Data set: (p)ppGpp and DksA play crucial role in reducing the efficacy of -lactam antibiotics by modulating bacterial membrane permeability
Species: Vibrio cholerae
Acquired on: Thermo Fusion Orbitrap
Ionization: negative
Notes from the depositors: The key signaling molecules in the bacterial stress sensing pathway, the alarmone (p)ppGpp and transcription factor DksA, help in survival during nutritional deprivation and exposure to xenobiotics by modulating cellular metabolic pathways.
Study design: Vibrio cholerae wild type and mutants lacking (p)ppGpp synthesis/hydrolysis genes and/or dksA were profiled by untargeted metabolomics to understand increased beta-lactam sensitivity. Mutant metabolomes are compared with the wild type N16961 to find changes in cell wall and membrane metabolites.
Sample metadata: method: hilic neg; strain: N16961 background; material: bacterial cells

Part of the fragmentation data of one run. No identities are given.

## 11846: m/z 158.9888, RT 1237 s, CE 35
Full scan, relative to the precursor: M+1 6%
Ion m/z: 59.0135 60.9928 61.0177
Relative intensity: 100 9 3

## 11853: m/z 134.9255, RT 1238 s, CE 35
Ion m/z: 51.9869 59.0134 76.0647 99.9252 100.1178
Relative intensity: 39 59 31 100 34

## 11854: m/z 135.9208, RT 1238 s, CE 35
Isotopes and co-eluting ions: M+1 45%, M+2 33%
Ion m/z: 51.9317 58.7544 61.9881 63.2419 85.2468 128.5152
Relative intensity: 15 14 100 12 14 16

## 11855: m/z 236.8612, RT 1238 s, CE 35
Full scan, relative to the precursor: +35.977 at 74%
Ion m/z: 59.0134 72.9692 116.1321 130.1643 137.0716
Relative intensity: 100 83 39 40 40

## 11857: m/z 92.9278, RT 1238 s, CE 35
Ion m/z: 57.9439 59.0134 65.0141 70.8871
Relative intensity: 44 61 100 38

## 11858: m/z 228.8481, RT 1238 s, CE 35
Ion m/z: 59.0134 69.9428 88.0548 92.9277 136.9744 150.0008 150.0129 167.1600
Relative intensity: 100 50 50 93 48 73 57 45

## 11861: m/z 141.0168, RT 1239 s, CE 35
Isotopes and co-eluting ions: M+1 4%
Ion m/z: 59.0135
Relative intensity: 100

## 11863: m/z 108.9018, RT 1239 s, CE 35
Ion m/z: 57.0560 76.9677 78.8955 81.0444 82.9516 89.0461
Relative intensity: 99 96 98 100 88 95

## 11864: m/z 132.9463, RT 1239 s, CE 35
Ion m/z: 52.7864 59.0136 69.4125 77.5062 79.9024 81.2008 93.1981 93.6713 100.6780 102.3448 103.1510 119.5041
Relative intensity: 17 100 16 18 17 18 16 17 16 19 16 16

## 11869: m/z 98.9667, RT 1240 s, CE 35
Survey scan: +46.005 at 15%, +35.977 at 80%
Ion m/z: 51.2713 56.4364 59.0134 60.9928 77.2765 81.5019 88.0697 91.5201 92.7142 93.5841
Relative intensity: 17 17 24 100 17 18 17 18 21 18

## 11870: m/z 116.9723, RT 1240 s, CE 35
Ion m/z: 52.0570 53.0627 53.9329 59.0133 99.9254
Relative intensity: 35 34 37 100 66

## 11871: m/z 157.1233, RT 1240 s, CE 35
Ion m/z: 59.0135
Relative intensity: 100

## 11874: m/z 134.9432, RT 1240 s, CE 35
Ion m/z: 59.0133 99.9251 107.0498
Relative intensity: 65 100 36

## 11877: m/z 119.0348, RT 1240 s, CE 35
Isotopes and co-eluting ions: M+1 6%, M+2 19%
Ion m/z: 59.0135
Relative intensity: 100

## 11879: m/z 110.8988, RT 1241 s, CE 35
Ion m/z: 50.3021 52.0403 54.1632 55.9912 70.4781 75.7857 79.3867 87.8248
Relative intensity: 96 97 94 92 92 92 97 100

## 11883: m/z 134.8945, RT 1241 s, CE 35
Ion m/z: 59.0133 90.9354 99.9251 107.0499 113.1436 134.8940
Relative intensity: 43 18 64 28 19 100

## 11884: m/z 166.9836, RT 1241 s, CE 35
Ion m/z: 59.0754 66.0930 93.0106 101.9892 120.9415 138.9518 148.9725 166.9831
Relative intensity: 41 43 30 34 44 43 75 100

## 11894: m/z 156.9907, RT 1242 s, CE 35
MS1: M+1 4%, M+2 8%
Ion m/z: 59.0135
Relative intensity: 100

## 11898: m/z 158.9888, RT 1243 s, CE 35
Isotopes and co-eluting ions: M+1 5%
Ion m/z: 59.0135 60.9928 61.0177
Relative intensity: 100 8 3

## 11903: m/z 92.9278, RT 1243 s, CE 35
Ion m/z: 59.0135 60.3581 65.0141 69.5182 71.8246 76.7530 80.6455
Relative intensity: 44 33 100 40 34 32 38

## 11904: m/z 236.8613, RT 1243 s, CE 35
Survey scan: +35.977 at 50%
Ion m/z: 54.9315 56.9007 58.0590 59.0134 72.9692 150.1619
Relative intensity: 53 46 45 68 100 47

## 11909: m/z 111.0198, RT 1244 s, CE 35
Ion m/z: 79.9897
Relative intensity: 100

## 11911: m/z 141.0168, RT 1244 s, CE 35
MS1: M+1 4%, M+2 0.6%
Ion m/z: 59.0135
Relative intensity: 100

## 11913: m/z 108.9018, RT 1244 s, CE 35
Ion m/z: 54.3796 65.6251 69.2115 76.8094 92.2252 104.9700
Relative intensity: 81 79 81 100 88 88

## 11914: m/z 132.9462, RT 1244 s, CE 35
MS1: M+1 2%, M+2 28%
Ion m/z: 59.0135 89.9430 118.1378 120.8655 127.9621
Relative intensity: 100 21 23 18 19

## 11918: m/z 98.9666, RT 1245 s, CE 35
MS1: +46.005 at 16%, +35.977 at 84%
Ion m/z: 50.0548 60.9926 69.9719 77.1009
Relative intensity: 25 100 24 28

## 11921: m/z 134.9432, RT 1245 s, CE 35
Ion m/z: 59.0134 60.9927 99.9252
Relative intensity: 77 29 100

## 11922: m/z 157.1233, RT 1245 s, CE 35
Ion m/z: 59.0135
Relative intensity: 100

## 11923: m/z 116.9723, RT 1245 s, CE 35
Ion m/z: 51.9242 59.0134 67.0155 99.9252
Relative intensity: 49 100 56 86

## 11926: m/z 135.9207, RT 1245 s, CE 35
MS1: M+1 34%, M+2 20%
Ion m/z: 55.5971 57.2485 61.9880 70.9500 71.4915 82.3210 82.9742
Relative intensity: 15 16 100 16 18 16 16

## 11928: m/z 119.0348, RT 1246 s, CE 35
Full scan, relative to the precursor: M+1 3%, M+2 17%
Ion m/z: 59.0135
Relative intensity: 100

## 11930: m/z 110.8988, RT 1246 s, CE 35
Ion m/z: 62.7376 71.6642 106.9371
Relative intensity: 86 95 100

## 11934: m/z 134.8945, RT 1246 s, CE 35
Ion m/z: 52.9310 59.0134 90.9354 99.9253 107.0356 134.8943
Relative intensity: 20 56 20 66 28 100

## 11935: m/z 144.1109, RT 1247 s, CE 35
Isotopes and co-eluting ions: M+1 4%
Ion m/z: 58.0288 60.0167 61.9879 84.9260 106.9978 118.9301 144.1105
Relative intensity: 53 71 68 50 49 52 100

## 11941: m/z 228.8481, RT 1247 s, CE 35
Ion m/z: 51.8947 59.3244 90.2168 110.7152 118.0160 150.4293
Relative intensity: 100 90 94 86 86 84

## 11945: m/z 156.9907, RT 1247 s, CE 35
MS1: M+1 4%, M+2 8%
Ion m/z: 59.0135
Relative intensity: 100

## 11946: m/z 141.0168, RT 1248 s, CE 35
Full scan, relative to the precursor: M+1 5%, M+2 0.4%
Ion m/z: 59.0135
Relative intensity: 100

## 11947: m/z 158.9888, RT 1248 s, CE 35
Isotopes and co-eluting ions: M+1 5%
Ion m/z: 59.0135 60.9928 61.0176
Relative intensity: 100 6 4

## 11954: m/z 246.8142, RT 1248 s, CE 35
Ion m/z: 52.9604 76.9834 108.9016 110.8985 120.8398 147.0815 175.0759 176.0840
Relative intensity: 19 20 100 50 19 26 42 29

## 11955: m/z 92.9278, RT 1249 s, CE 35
Ion m/z: 58.0897 59.0134 59.9841 65.0140 71.9372 75.9587
Relative intensity: 35 100 40 61 34 37
